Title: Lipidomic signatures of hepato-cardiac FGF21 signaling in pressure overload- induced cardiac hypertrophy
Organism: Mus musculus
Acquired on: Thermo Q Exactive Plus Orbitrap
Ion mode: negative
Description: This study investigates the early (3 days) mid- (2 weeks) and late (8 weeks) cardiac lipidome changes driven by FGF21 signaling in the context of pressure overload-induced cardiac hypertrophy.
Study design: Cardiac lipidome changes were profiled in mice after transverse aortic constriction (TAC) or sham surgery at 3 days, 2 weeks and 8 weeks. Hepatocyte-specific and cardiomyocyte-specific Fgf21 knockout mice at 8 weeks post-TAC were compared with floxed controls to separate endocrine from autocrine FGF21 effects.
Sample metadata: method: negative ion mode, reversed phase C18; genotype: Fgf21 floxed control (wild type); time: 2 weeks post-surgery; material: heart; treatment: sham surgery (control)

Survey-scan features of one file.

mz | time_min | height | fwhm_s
407.015 | 7.51 | 6.9e4 | 7
212.997 | 7.52 | 9.5e4 | 8
401.006 | 7.52 | 9.2e4 | 29
284.997 | 7.52 | 7.4e4 | 32
274.996 | 7.52 | 6.7e4 | 41
948.471 | 7.53 | 1.8e5 | 9
886.440 | 7.53 | 1.6e5 | 10
942.555 | 7.53 | 1.6e5 | 8
768.557 | 7.53 | 1.6e5 | 7
772.530 | 7.53 | 1.0e5 | 14
255.026 | 7.53 | 8.7e4 | 36
1478.023 | 7.53 | 8.6e4 | 7
421.012 | 7.53 | 7.1e4 | 14
315.028 | 7.53 | 6.5e4 | 15
822.567 | 7.53 | 6.4e4 | 9
511.040 | 7.54 | 8.5e4 | 35
228.992 | 7.54 | 8.1e4 | 13
806.496 | 7.54 | 7.0e4 | 6
193.926 | 7.55 | 3.3e5 | 95
235.000 | 7.55 | 1.0e5 | 36
265.011 | 7.55 | 9.8e4 | 52
230.988 | 7.55 | 8.7e4 | 8
863.592 | 7.55 | 7.8e4 | 10
411.010 | 7.55 | 7.4e4 | 9
238.995 | 7.55 | 7.4e4 | 37
453.019 | 7.55 | 7.1e4 | 81
332.999 | 7.55 | 7.1e4 | 14
697.050 | 7.55 | 6.6e4 | 11
607.059 | 7.55 | 6.5e4 | 35
976.508 | 7.57 | 1.4e5 | 10
209.004 | 7.57 | 1.1e5 | 26
240.991 | 7.57 | 8.1e4 | 38
268.986 | 7.57 | 7.4e4 | 79
527.015 | 7.57 | 6.8e4 | 21
824.546 | 7.59 | 8.6e4 | 23
308.998 | 7.59 | 8.3e4 | 47
541.031 | 7.59 | 8.2e4 | 18
896.565 | 7.59 | 6.5e4 | 15
176.997 | 7.60 | 9.3e4 | 33
569.024 | 7.60 | 7.2e4 | 84
